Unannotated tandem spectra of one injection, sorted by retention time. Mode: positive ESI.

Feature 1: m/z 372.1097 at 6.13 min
105.0334;89
107.0394;8
155.9897;8
163.0742;100
164.0789;18
191.0126;7
208.9867;8
214.9803;9
216.9758;8
229.1609;8
235.0033;8
236.9732;8
293.0405;7
317.0193;9
319.2960;8
335.2859;10
342.0803;8
343.1475;13
354.3329;13
355.3244;11
370.1138;69
372.1129;28

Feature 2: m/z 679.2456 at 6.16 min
337.1031;37
338.1054;10
339.1085;4
365.1351;100
366.1385;28

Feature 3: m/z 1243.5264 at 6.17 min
133.1045;12
183.1199;9
231.1149;9
257.1332;11
339.1902;11
442.2787;14
459.2797;9
561.3133;10
562.3296;10
823.3852;10
883.4053;9
884.4163;9
944.4338;12
1003.4554;13
1063.4746;26
1064.4829;27
1123.4982;22
1124.4869;24
1183.5122;22
1184.5216;26
1240.5742;9
1243.5334;100

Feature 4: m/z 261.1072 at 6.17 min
113.0601;7
115.0538;7
117.0714;6
134.0576;6
161.1265;6
167.0705;6
174.8530;6
179.1804;6
180.0010;8
203.1792;9
207.1381;5
209.1501;6
225.1577;6
226.1402;7
232.1198;6
245.2313;5
261.1101;100

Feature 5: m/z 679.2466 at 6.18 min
164.0790;4
337.1034;44
337.1964;4
338.1072;8
339.1048;4
365.1358;100
366.1386;25
367.1390;5

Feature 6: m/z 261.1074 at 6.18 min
91.0533;7
106.0748;8
109.1011;13
113.0939;7
125.0925;8
133.0983;9
143.1021;15
147.1231;11
150.1358;8
161.1341;7
163.1460;8
177.1555;8
185.1290;7
189.1268;7
203.1803;7
209.1494;10
225.1437;15
245.2248;19
246.2311;8
248.1347;7
259.2028;7
261.1086;100

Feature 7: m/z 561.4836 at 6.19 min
105.0291;10
105.0700;6
107.0848;20
117.0714;6
143.0878;7
145.0493;7
145.1092;6
163.1111;13
163.1517;7
169.0835;7
230.1491;7
235.1282;7
259.1672;8
262.1122;6
307.2590;9
337.1158;7
363.2141;13
423.2649;9
487.3336;6
525.3635;7
559.3117;7
561.4874;100

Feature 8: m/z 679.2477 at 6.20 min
337.1028;42
338.1062;8
365.1344;100
366.1389;22
367.1391;4

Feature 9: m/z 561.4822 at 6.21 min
95.0870;6
105.0351;6
105.0700;5
154.0390;5
159.1163;8
167.9891;5
191.1169;5
208.1413;5
245.1349;5
249.1440;5
261.1070;15
261.1409;5
265.1515;6
268.1591;5
338.2628;5
365.1300;8
527.3189;6
543.3773;8
543.4683;8
558.3368;8
559.3228;13
561.4836;100

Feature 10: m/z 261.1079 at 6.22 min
95.0807;3
99.0390;3
99.0746;3
105.0699;4
109.1002;3
113.0593;3
121.1000;5
133.1039;3
135.1230;3
139.0747;3
164.9979;3
179.1844;4
184.0295;3
207.1042;3
207.1360;3
209.1581;4
221.0763;3
223.1367;4
241.1288;3
242.1765;3
245.2260;3
261.1084;100

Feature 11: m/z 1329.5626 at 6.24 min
133.0972;6
207.1159;7
239.1758;7
249.1618;10
299.1805;7
467.3040;8
468.2929;6
969.4572;7
1089.4736;16
1090.4889;12
1149.5012;19
1150.5070;14
1209.5317;14
1210.5408;26
1211.5244;12
1269.5460;18
1270.5637;14
1271.5468;7
1324.6420;6
1325.6116;14
1327.6581;6
1329.5760;100

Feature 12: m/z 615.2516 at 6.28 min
107.0871;3
119.0865;5
132.1150;4
149.0587;4
149.0903;5
227.1277;3
227.1976;14
245.0254;3
245.1375;4
297.1015;4
301.1421;5
337.1034;100
338.1083;23
358.0786;4
371.2455;4
437.8768;4
577.3859;5
595.4044;5
596.4312;4
597.3504;5
597.4069;4
612.3860;4

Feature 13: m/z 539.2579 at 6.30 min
95.0847;7
116.0754;8
119.0871;7
125.0948;8
149.0967;8
213.1826;8
223.1456;8
227.1609;13
261.1084;100
262.1132;22
279.1907;7
296.6801;7
303.2360;8
337.1100;10
350.1806;8
397.2225;10
505.3443;10
507.3683;14
518.8076;7
521.3361;10
525.3896;8
537.3361;18

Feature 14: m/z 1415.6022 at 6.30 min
127.0503;5
129.0751;6
173.1353;6
205.1378;5
212.1620;5
493.3063;6
673.3729;9
733.3881;6
753.4783;5
1175.5352;7
1176.5468;7
1235.5508;12
1236.5696;7
1295.5768;14
1296.5649;10
1297.5652;9
1355.5837;20
1356.5938;21
1358.5750;9
1411.6437;9
1412.6398;8
1415.6073;100

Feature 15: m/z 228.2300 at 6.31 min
97.1017;5
102.0894;7
105.0336;5
107.0867;5
109.0677;5
109.1011;9
114.0897;5
116.1075;5
119.0848;6
121.1029;6
125.0924;5
127.0726;5
130.1206;6
141.0923;6
149.0828;5
150.0688;7
151.0653;6
151.1130;6
163.1085;7
173.0907;7
191.2076;6
228.2302;100

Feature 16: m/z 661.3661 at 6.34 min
125.0947;10
145.1044;18
165.0823;10
171.1008;10
210.1483;15
223.1470;12
227.1249;13
245.1405;10
257.1468;10
270.1554;10
275.1650;10
313.2710;13
317.1714;10
319.2252;10
337.0976;12
353.8434;10
365.1331;100
366.1393;31
379.1541;10
467.3149;13
658.4982;12
659.5012;15

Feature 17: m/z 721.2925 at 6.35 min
133.0840;14
135.0779;13
141.0664;9
163.0756;14
225.1278;8
290.9616;8
291.1914;10
302.1844;9
335.2095;8
365.1353;60
366.1360;11
379.1503;100
380.1537;49
381.1092;8
381.2320;9
435.2803;8
459.0911;8
705.4614;12
705.5087;11
717.4755;9
719.4219;13
719.4727;23

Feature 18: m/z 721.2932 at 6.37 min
105.0738;7
126.0683;8
133.0810;7
159.1147;7
177.1132;9
187.1143;8
227.1257;14
227.1667;8
279.2463;7
365.1340;58
366.1376;24
379.1514;100
380.1573;19
381.1562;18
535.3198;8
705.4294;12
705.4789;13
717.7991;8
718.4201;8
718.5397;14
719.4308;13
719.4700;18

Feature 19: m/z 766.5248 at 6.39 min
107.0903;7
123.0793;8
141.1207;7
147.0809;7
155.0845;7
230.1520;7
248.2066;9
301.0827;7
319.2388;9
328.1740;7
419.2372;8
423.1798;10
443.2720;7
459.2398;11
566.2711;10
714.9468;8
749.4934;12
750.5039;8
763.4251;8
764.4317;8
764.4786;10
766.5244;100

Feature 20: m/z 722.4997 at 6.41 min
124.9972;11
155.1069;12
184.0740;20
185.0803;15
199.7772;9
227.1285;12
243.1461;9
291.2330;14
319.2781;9
365.1348;49
366.1366;25
371.2251;13
379.1502;100
380.1519;27
381.1121;21
381.1558;12
409.2663;14
416.2305;13
428.2698;10
706.4869;16
719.4136;10
722.5056;38

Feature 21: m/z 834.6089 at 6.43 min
117.0930;10
133.0765;11
137.0575;11
149.1291;10
177.1107;12
189.0886;9
191.0997;9
247.2056;14
251.1599;9
255.1551;9
328.6968;10
491.2919;13
614.6296;10
669.3077;10
678.4012;13
703.6800;11
711.8199;10
817.5590;12
817.5903;14
832.4910;14
832.5967;41
834.6141;100

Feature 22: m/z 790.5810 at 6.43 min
109.1042;12
133.0867;6
134.0922;6
157.1016;6
183.1166;7
210.0994;6
227.1280;11
271.2645;6
272.2609;6
278.1679;6
310.2172;6
342.1613;7
345.8413;8
380.2257;6
399.2501;9
499.3004;6
553.2987;8
604.3322;6
700.7034;6
788.4678;11
788.5677;26
790.5870;100

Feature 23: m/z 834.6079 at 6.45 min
131.0864;6
185.1290;5
202.0740;5
256.0386;5
267.1575;6
305.0980;5
319.1929;6
327.0731;5
359.2531;5
413.2385;5
419.2050;6
521.3511;5
532.7570;6
629.9791;6
663.4312;5
679.3387;5
695.4084;6
773.5493;8
817.5994;11
818.6027;7
832.6035;15
834.6131;100

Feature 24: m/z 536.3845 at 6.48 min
102.0691;5
133.0844;19
177.1116;7
179.1448;6
245.1390;7
261.1128;7
337.1032;6
367.2597;5
428.7884;5
435.2679;7
506.3605;8
519.3630;6
521.3319;5
527.8760;26
528.3819;28
529.3829;8
530.3563;8
530.8516;8
533.3713;8
534.3408;11
534.8395;7
536.3892;100

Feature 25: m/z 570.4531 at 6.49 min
133.0862;16
149.0611;6
177.1131;27
181.1230;5
209.1667;5
210.1224;5
221.1375;14
261.1186;6
271.2588;6
299.2471;6
310.1682;6
331.1704;7
371.2267;11
372.2321;7
549.3167;9
551.4127;9
552.4149;7
553.4288;49
554.4370;13
555.4410;6
568.4398;16
570.4570;100

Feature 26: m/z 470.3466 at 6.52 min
132.9901;7
176.9857;10
198.9818;8
260.9279;6
271.0663;7
326.9776;6
361.9618;7
372.9454;16
373.4568;9
373.9601;10
451.0423;8
452.0482;8
452.9982;8
461.5094;100
462.0117;52
462.5154;13
463.9842;39
464.4874;25
467.0118;7
467.9611;23
468.0552;8
468.4644;14

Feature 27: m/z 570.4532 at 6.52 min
117.0077;23
132.9911;36
176.9835;20
177.9839;14
220.9822;12
221.9874;14
238.9720;14
258.9148;15
264.9815;13
266.9820;15
271.0725;18
315.0629;17
370.9612;51
371.9644;11
410.9504;17
551.0278;17
553.0361;100
554.0425;47
555.0340;12
556.0603;12
568.0357;49
568.8616;12

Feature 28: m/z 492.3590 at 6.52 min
96.0195;7
123.9926;8
126.9870;7
132.9893;24
176.9885;14
315.0670;8
341.9479;8
392.4679;8
392.9723;14
394.9449;12
458.0480;7
461.9978;10
473.9281;7
483.5074;100
484.0080;38
484.5088;13
485.9814;34
486.4848;15
486.9831;9
489.0178;7
489.6611;8
489.9689;16

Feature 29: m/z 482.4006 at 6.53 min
113.0502;15
117.0120;10
132.9912;33
138.9467;11
145.9891;10
176.9880;28
178.8778;10
194.9801;11
220.9798;14
242.9785;15
271.0679;12
282.9744;55
283.9749;14
383.9727;23
384.4596;10
446.9937;15
463.0315;35
464.0347;20
465.0474;100
466.0463;58
467.0500;17
480.0502;18

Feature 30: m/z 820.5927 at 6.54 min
133.0393;21
139.0617;13
177.0480;32
183.0542;14
183.1537;15
204.0643;13
221.0569;19
265.0689;22
283.1631;46
301.1641;15
315.1750;24
353.1016;15
433.1014;14
543.7318;15
591.1614;25
635.1528;17
785.2425;15
803.2882;100
804.2945;37
805.2830;18
817.3030;40
818.3146;45

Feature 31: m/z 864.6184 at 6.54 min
107.0508;39
125.0415;39
128.0737;41
131.0421;44
149.0082;43
227.0504;43
321.0178;43
336.9786;46
340.0319;41
340.3618;41
353.1079;100
358.2560;39
573.1442;46
623.0890;46
651.2105;44
659.0661;43
803.2939;51
811.2249;46
847.2936;70
848.2994;66
861.3141;95
862.2936;49

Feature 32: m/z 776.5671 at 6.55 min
117.0487;17
131.0217;15
133.0370;36
175.0295;12
177.0491;44
221.0576;30
258.1571;14
265.0675;17
267.0859;13
271.1633;17
301.1681;17
309.0807;12
315.1766;27
316.1836;15
365.0041;12
375.1096;11
485.1220;15
591.1487;14
759.2779;100
760.2794;42
773.2917;49
774.2941;35

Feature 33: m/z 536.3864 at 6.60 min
123.9903;12
132.9917;58
176.9838;25
253.9583;12
288.9586;14
436.4679;29
436.9689;11
438.9447;11
480.9261;13
505.5020;15
506.0027;15
508.4747;12
520.9711;10
527.5009;100
528.0046;59
528.5046;27
529.0040;17
529.9734;39
530.4722;14
530.9747;10
532.9272;12
533.0058;10

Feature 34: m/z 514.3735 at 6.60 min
130.9762;7
132.9901;20
176.9857;11
198.9818;7
253.9647;9
264.9737;8
288.9518;8
383.9543;6
414.4677;13
414.9668;20
415.4689;7
416.9400;6
417.4453;6
423.4635;9
497.9994;8
505.5053;100
506.0029;53
506.5060;26
507.9765;31
508.4806;10
508.9827;7
512.0496;10

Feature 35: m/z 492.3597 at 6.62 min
123.9903;6
127.0564;4
132.9907;12
176.9851;6
220.9790;4
301.0601;4
361.9678;5
392.4702;24
392.9689;7
394.9446;12
395.4502;4
461.5134;4
462.0120;8
463.9884;5
483.5065;100
484.0085;71
484.5114;22
485.0008;4
485.9807;28
486.4849;33
486.9870;8
489.0154;8

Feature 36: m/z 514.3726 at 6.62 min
132.9918;13
176.9850;5
183.0804;4
226.9662;5
257.0641;5
288.9519;3
326.9651;4
405.9595;4
414.4674;14
416.9365;6
483.5038;3
495.0354;32
496.0345;7
496.9942;6
505.5033;33
506.0069;20
507.0063;6
507.9778;15
508.4845;9
508.9889;3
512.0511;100

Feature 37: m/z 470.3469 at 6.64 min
101.9931;3
132.9916;10
220.9778;7
231.9632;4
257.0627;6
262.9684;3
264.9721;3
361.9656;8
370.9715;9
372.9492;12
451.0408;80
452.0429;21
453.0021;6
453.0474;7
453.5030;4
461.5088;64
462.0082;28
462.5090;13
463.9864;16
464.4890;9
464.9844;4
468.0557;100

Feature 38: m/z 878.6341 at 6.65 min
130.9808;13
132.9900;37
133.9896;13
176.9862;28
220.9751;27
264.9752;14
271.0716;19
283.0595;22
308.9708;18
315.0656;29
398.9612;19
637.9778;14
762.9732;16
780.9698;21
794.9946;14
817.0025;18
861.0043;100
862.0107;91
862.7903;15
863.0029;17
863.9921;19
876.9102;17

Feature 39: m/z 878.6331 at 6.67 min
91.0230;25
117.0479;39
122.0347;25
177.0519;27
207.0397;23
221.0534;25
229.0167;24
237.9491;24
265.0625;24
266.0699;25
276.1204;25
335.0618;23
365.9956;24
397.0935;36
540.1337;25
627.7474;24
715.4332;23
718.1527;24
751.1344;25
795.2585;30
861.3117;100
862.3162;25

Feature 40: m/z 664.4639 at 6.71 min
104.9966;4
147.0572;4
163.0162;10
212.0579;4
227.0535;4
283.1648;5
303.1062;14
304.1134;9
325.0832;53
326.0845;13
343.0309;7
355.1636;3
365.0051;100
366.0043;17
393.0638;5
631.1900;4
643.2579;4
644.2592;5
649.1958;4
660.2803;13
661.2813;18
662.2820;10

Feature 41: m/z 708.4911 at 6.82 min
107.0847;2
112.0772;3
124.9992;3
129.0706;3
133.0845;2
182.1171;3
186.1232;3
243.0966;3
287.1355;3
365.1353;56
366.1374;11
372.2065;3
491.3536;3
537.8124;3
671.4543;4
674.4302;3
676.3677;3
688.5191;4
704.5455;10
705.5454;13
706.5561;4
708.4948;100

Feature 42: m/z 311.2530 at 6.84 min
127.1108;8
177.0921;6
177.1265;6
189.1243;6
191.1308;6
209.1236;12
211.1698;6
215.1843;5
219.1101;5
233.1569;5
250.1809;6
252.1249;5
263.0852;6
266.1511;7
298.7004;6
301.1105;7
311.2537;100

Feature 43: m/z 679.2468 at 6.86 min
134.1059;4
180.0933;4
201.1480;4
221.1378;5
337.1026;44
338.1073;15
365.1345;100
366.1379;31
368.1381;4
395.7103;4
432.2203;5
471.3463;5
489.3281;4
521.9139;5
537.5630;5
567.2796;5
582.3992;4
630.4031;5
641.4731;4
659.4544;5
677.3653;6
677.4760;14

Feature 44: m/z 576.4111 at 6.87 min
114.1344;3
131.0886;3
134.0875;3
166.1056;3
227.1248;3
241.1382;3
261.1087;3
279.2397;3
294.1717;3
312.1916;3
337.1026;13
339.2033;3
352.2296;3
365.1335;8
366.1379;5
388.1950;3
395.9436;3
413.3731;6
444.0050;3
556.4354;3
557.4276;3
576.4147;100

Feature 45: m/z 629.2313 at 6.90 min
105.0331;9
123.0794;4
151.1485;4
163.0738;9
163.1111;4
164.0774;6
206.0528;4
211.0657;3
217.1661;4
219.0982;4
245.0812;4
261.1077;7
270.7210;3
337.2180;5
413.2787;4
443.3507;5
480.6895;4
487.2852;4
509.3411;4
565.9071;4
585.3969;4
629.2361;100

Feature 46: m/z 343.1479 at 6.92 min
105.0330;81
106.0339;8
116.9854;7
141.0901;6
154.1527;6
163.0223;6
163.0749;100
164.0767;16
164.1106;8
182.9847;7
211.1323;7
213.2174;7
238.0886;7
251.1189;5
289.2178;5
291.2034;5
307.2599;6
323.2596;5
324.3588;8
327.0659;5
332.1952;6
340.7248;5

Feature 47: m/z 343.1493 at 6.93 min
95.0828;5
104.9353;5
105.0335;44
106.0356;10
111.0167;5
111.0796;4
149.0635;4
151.1509;5
163.0742;100
164.0779;16
164.1054;4
175.1501;4
191.1774;5
191.2022;6
223.2138;4
269.1173;5
273.2490;5
307.1781;4
325.3589;4
340.7148;9
341.2065;5
341.2744;4

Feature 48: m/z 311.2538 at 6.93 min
121.1004;6
141.0853;6
145.0613;5
149.0683;7
158.1224;5
165.0900;6
176.0010;6
182.2029;6
191.9617;6
192.1794;6
196.1324;6
202.9538;5
234.1902;5
241.1599;6
246.9960;5
249.9230;5
265.0883;6
271.0941;5
272.7070;5
273.2260;5
309.1371;8
311.2534;100

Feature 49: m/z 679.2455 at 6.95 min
105.0697;4
108.0599;4
123.0782;4
136.0769;4
147.1158;7
197.1136;4
239.1171;4
251.1312;5
271.1758;4
337.1046;36
338.1048;23
339.1143;5
340.2072;4
355.2862;5
365.1346;100
366.1402;27
367.1414;4
378.2291;4
435.3265;4
471.3480;5
675.4468;6
677.4734;12

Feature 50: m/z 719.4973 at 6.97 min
111.0753;9
121.1001;8
133.0847;14
147.0993;10
166.1005;9
175.1027;9
193.1274;9
205.8616;8
227.1225;20
267.1504;9
283.2612;8
337.1062;13
375.2540;10
375.3135;13
407.2303;14
665.4396;11
699.4804;9
710.5732;11
716.4556;8
716.5349;10
717.4437;17
719.4993;100

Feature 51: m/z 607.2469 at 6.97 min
105.0324;33
107.0858;6
126.1353;6
133.0849;12
163.0743;100
164.0791;18
173.1326;7
254.1396;6
256.1498;6
258.1520;6
261.1054;12
289.1635;6
312.2863;6
317.2456;6
339.2106;6
365.1363;7
366.1316;7
419.3302;11
427.1697;8
538.2914;6
605.3389;7
605.4277;8

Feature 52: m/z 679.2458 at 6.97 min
133.0839;9
146.0921;5
177.1109;9
193.7784;4
221.1339;9
225.1546;5
227.1296;4
267.2637;4
310.7915;4
311.2933;16
312.2986;4
337.1049;61
338.1066;9
339.1045;5
365.1346;100
366.1373;25
367.1435;8
663.4479;5
675.4844;5
676.4024;4
677.4225;5
677.4642;6

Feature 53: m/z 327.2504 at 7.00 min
109.1019;4
114.9685;4
121.0651;4
127.1123;52
128.1147;15
139.1485;4
151.1167;4
163.1390;4
167.1430;4
168.0278;4
187.1687;4
189.1158;4
211.1438;4
211.1669;4
224.1951;4
233.2267;4
238.2499;4
239.2341;4
285.2853;4
293.2869;4
325.1961;25
327.2506;100

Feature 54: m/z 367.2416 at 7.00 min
365.1357;100
367.2428;20

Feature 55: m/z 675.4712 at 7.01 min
124.0796;3
149.0584;5
163.0743;5
183.0599;3
209.1494;4
222.1428;4
284.1482;4
311.2929;5
312.2935;4
337.1029;43
338.1054;10
365.1347;100
366.1390;10
513.3514;4
660.4503;4
668.9267;4
671.8145;4
672.4072;4
672.4969;4
673.4317;8
673.5287;4
675.4681;16

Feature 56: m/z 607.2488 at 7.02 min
105.0332;49
106.0380;12
133.0812;16
163.0736;100
164.0799;21
221.1181;35
261.1090;19
263.1142;16
267.1583;29
365.1372;38
367.1395;14
395.3683;30
396.3715;15
445.3552;14
503.3113;18
510.4117;13
526.4236;13
531.3807;12
575.4107;13
600.9271;25
601.4216;15
603.3915;16

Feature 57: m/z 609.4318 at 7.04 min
105.0353;7
133.0852;19
159.1177;5
163.0759;22
177.1086;5
221.1168;9
221.1412;6
265.1373;4
267.1202;4
267.1554;5
311.2928;18
365.1376;6
369.1343;7
395.3658;41
396.3670;14
397.2462;5
600.9218;14
601.4216;11
601.9319;11
603.4019;8
607.4341;6
609.4366;100

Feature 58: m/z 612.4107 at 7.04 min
117.0892;8
133.0849;19
177.1072;10
267.1558;8
289.1670;8
311.2921;25
333.1887;8
377.2138;11
395.3658;87
396.3703;29
397.3675;8
447.3831;9
578.9116;13
600.9330;12
601.4246;21
601.9246;12
603.3987;7
603.8863;8
609.4363;100
609.9357;82
610.4398;40
612.4153;89

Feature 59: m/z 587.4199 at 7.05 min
102.0662;2
123.0794;2
124.0795;2
125.0932;4
133.0849;11
173.1248;3
177.1084;7
311.2544;3
366.1364;2
399.2634;3
413.2788;2
483.2934;3
556.9099;3
578.4142;2
578.9088;20
579.4095;13
579.9106;5
581.3917;5
581.8929;5
583.0040;2
585.3837;3
587.4247;100

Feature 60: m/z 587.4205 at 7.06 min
102.0684;3
111.0712;3
124.0823;5
133.0845;11
144.0754;4
177.1128;4
229.8022;3
289.1538;4
333.1829;6
335.9886;3
377.2245;4
452.9431;4
481.3068;3
556.9037;6
557.3918;4
572.4000;3
578.9106;24
579.4077;18
579.9051;6
580.4103;4
581.3878;7
587.4236;100

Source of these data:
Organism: Homo sapiens
Acquired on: maXis
Study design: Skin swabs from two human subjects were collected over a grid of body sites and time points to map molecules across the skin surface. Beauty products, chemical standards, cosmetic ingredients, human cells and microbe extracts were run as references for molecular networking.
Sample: material: skin swab
Study: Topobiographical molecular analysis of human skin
